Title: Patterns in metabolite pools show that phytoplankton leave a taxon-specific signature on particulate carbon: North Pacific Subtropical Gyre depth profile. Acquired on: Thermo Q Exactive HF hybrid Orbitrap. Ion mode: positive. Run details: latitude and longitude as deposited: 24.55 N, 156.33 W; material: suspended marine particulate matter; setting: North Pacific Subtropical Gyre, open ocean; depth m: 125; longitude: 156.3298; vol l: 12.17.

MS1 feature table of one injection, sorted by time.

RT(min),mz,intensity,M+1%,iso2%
7.94,179.086,3.6e4,-,-
7.95,312.169,3.9e4,-,-
7.96,111.021,2.2e5,-,-
7.97,231.159,4.0e4,-,-
7.98,199.988,2.6e5,6,-
7.98,141.047,9.9e4,-,-
7.98,269.147,4.7e4,-,-
7.98,293.175,3.3e4,-,-
7.98,311.185,2.9e4,-,-
7.99,111.021,2.0e5,-,-
8.00,245.079,5.8e4,-,-
8.00,192.565,4.0e4,-,-
8.01,223.097,3.1e5,13,-
8.01,190.050,1.7e5,10,-
8.01,229.105,5.0e4,-,-
8.02,261.128,7.0e4,-,-
8.02,121.029,3.8e4,-,-
8.02,227.164,3.3e4,-,-
8.02,179.107,3.4e4,-,-
8.02,209.154,3.2e4,-,-
8.05,199.988,2.6e5,-,-
8.08,156.991,9.4e4,-,-
8.08,216.096,3.8e4,-,-
8.08,313.180,3.7e4,-,-
8.08,450.249,2.3e5,26,-
8.08,301.180,1.3e5,21,-
8.08,393.191,9.4e4,25,-
8.08,297.628,9.3e4,30,-
8.08,369.206,4.5e4,-,-
8.08,455.205,3.5e4,-,-
8.08,434.218,3.3e4,-,-
8.09,311.185,5.5e4,-,-
8.09,331.191,5.4e4,34,-
8.09,415.212,3.4e4,27,-
8.11,183.989,3.3e4,-,-
8.11,123.046,3.0e4,-,-
8.12,111.021,2.1e5,-,-
8.12,156.991,9.8e4,-,-
8.12,347.149,4.6e4,22,-
8.12,216.094,3.9e4,-,-
8.13,91.030,4.7e4,-,-
8.14,295.227,4.2e4,-,-
8.15,91.055,1.1e5,-,-
8.15,183.174,3.9e4,-,-
8.15,424.327,3.1e4,-,-
8.15,201.185,3.1e4,-,-
8.16,199.169,5.6e4,-,-
8.16,181.159,3.2e4,-,-
8.16,257.081,3.1e4,-,-
8.17,156.991,9.4e4,-,-
8.18,199.988,2.6e5,6,-
8.18,141.047,2.1e5,-,-
8.18,127.039,1.9e5,-,-
8.18,127.050,1.2e5,-,-
8.18,126.055,4.4e4,-,-
8.18,110.060,4.2e4,-,-
8.18,275.141,3.1e4,-,-
8.19,111.021,2.2e5,-,-
8.19,331.248,4.4e4,-,-
8.19,255.159,3.6e4,-,-
8.22,277.107,6.1e4,20,-
8.22,417.227,5.0e4,27,-
8.23,225.196,3.5e5,-,-
8.23,347.186,9.1e4,18,-
8.25,260.555,6.9e4,28,-
8.25,91.030,5.0e4,-,-
8.26,479.077,3.7e4,-,-
8.27,281.117,7.0e4,-,-
8.27,349.201,3.3e4,-,-
8.27,199.988,2.5e5,-,-
8.27,226.200,4.6e4,-,-
8.27,405.227,3.2e4,-,-
8.29,433.223,6.9e4,26,-
8.29,277.180,3.3e4,-,-
8.30,275.141,2.9e4,-,-
8.32,272.259,4.4e4,-,-
8.33,127.039,1.9e5,-,-
8.33,141.047,9.8e4,-,-
8.33,111.044,5.6e4,-,-
8.33,99.045,3.8e4,-,-
8.34,156.991,9.9e4,-,-
8.35,203.201,4.7e4,-,-
8.35,123.046,3.0e4,-,-
8.37,358.274,3.0e4,-,-
8.38,111.021,2.2e5,-,-
8.39,199.988,2.4e5,-,-
8.39,141.047,1.1e5,-,-
8.39,223.163,1.0e5,17,-
8.39,116.053,7.6e4,-,-
8.39,183.136,4.2e4,-,-
8.40,91.030,4.7e4,-,-
8.41,297.149,3.7e4,-,-
8.41,367.212,4.7e4,23,-
8.41,229.199,3.9e4,-,-
8.41,217.122,3.7e4,-,-
8.41,238.597,3.4e4,36,-
8.42,315.159,3.5e5,18,-
8.42,415.233,3.6e4,-,-
8.43,199.988,2.4e5,6,-
8.43,250.178,4.7e4,-,-
8.43,209.060,3.3e4,-,-
8.43,228.196,3.1e5,-,-
8.43,129.128,1.1e5,-,-
8.43,111.117,8.1e4,11,-
8.46,253.180,3.0e4,-,-
8.48,199.988,2.7e5,-,-
8.50,316.248,4.5e4,-,-
8.50,415.212,4.4e4,23,-
8.50,123.046,3.5e4,-,-
8.51,199.988,2.5e5,-,-
8.51,528.375,3.3e4,-,-
8.51,351.217,6.2e4,19,-
8.52,167.102,4.1e4,-,-
8.53,213.196,1.1e5,-,-
8.53,276.015,4.7e4,-,-
8.53,91.030,5.2e4,-,-
8.53,269.211,4.2e4,-,-
8.54,209.190,2.9e5,13,-
8.54,191.180,9.5e4,15,-
8.54,440.286,6.9e4,21,-
8.54,250.217,6.3e4,19,-
8.54,135.117,4.3e4,-,-
8.54,153.128,4.0e4,-,-
8.55,258.207,3.2e4,-,-
8.55,240.196,3.2e4,-,-
8.56,111.117,1.0e5,-,-
8.57,199.169,1.5e5,13,-
8.57,349.195,4.7e4,25,-
8.57,328.164,3.3e4,-,-
8.57,284.041,4.6e4,-,-
8.57,348.258,3.2e4,-,-
8.58,188.564,5.8e4,-,-
8.58,372.275,4.3e4,-,-
8.58,371.185,3.1e4,-,-
8.59,293.175,5.0e4,-,-
8.59,417.228,3.9e4,-,-
8.59,271.003,3.3e4,-,-
8.60,356.243,2.6e5,19,-
8.60,333.167,1.3e5,19,-
8.60,599.305,9.4e4,33,-
8.60,593.296,6.8e4,42,-
8.60,209.117,6.8e4,-,-
8.60,255.123,6.7e4,-,-
8.60,237.112,6.1e4,-,-
8.60,615.278,5.6e4,37,-
8.60,343.227,4.8e4,25,-
8.60,610.323,3.2e4,32,-
8.61,216.096,6.1e4,-,-
8.61,245.175,4.3e4,-,-
8.61,250.217,5.2e4,18,-
8.62,111.021,2.0e5,-,-
8.63,91.030,5.1e4,-,-
8.63,406.223,4.5e4,-,-
8.63,343.154,4.3e4,-,-
8.63,378.192,3.4e4,-,-
8.64,347.186,3.5e4,-,-
8.65,435.238,3.1e4,32,-
8.65,331.248,3.1e4,-,-
8.67,343.296,2.3e5,19,-
8.67,240.232,3.8e4,-,-
8.67,373.201,3.4e4,-,-
8.67,201.589,1.1e5,20,-
8.67,156.991,9.1e4,-,-
8.67,181.122,8.7e4,12,-
8.67,181.075,4.6e4,26,-
8.67,433.223,3.9e4,25,-
8.68,351.217,1.0e5,24,-
8.68,396.275,6.0e4,21,-
8.68,291.123,3.2e4,-,-
8.69,277.180,4.1e4,-,-
8.72,199.988,2.3e5,-,-
8.72,123.046,3.5e4,-,-
8.74,373.165,3.2e4,-,-
8.74,387.180,5.1e4,25,-
8.74,432.238,4.4e4,35,-
8.75,111.021,2.0e5,-,-
8.75,323.222,3.0e4,-,-
8.76,199.988,2.3e5,5,-
8.77,195.102,1.9e5,-,-
8.77,167.070,8.7e4,-,-
8.78,396.275,9.8e4,27,-
8.78,368.243,5.5e4,-,-
8.78,351.217,5.0e4,-,-
8.78,305.211,4.2e4,-,-
8.78,345.170,4.1e4,-,-
8.78,111.021,2.2e5,-,-
8.78,333.206,5.5e4,21,-
8.80,156.991,9.3e4,-,-
8.81,91.030,5.2e4,-,-
8.82,123.046,3.1e4,-,-
8.85,127.039,2.7e5,-,-
8.85,271.227,8.0e4,15,-
8.85,141.047,7.9e4,12,-
8.85,111.044,5.6e4,-,-
8.85,209.190,4.6e4,-,-
8.85,126.055,4.4e4,-,-
8.85,99.045,4.1e4,-,-
8.85,113.024,3.1e4,-,-
8.85,253.216,6.6e4,-,-
8.85,91.030,5.2e4,-,-
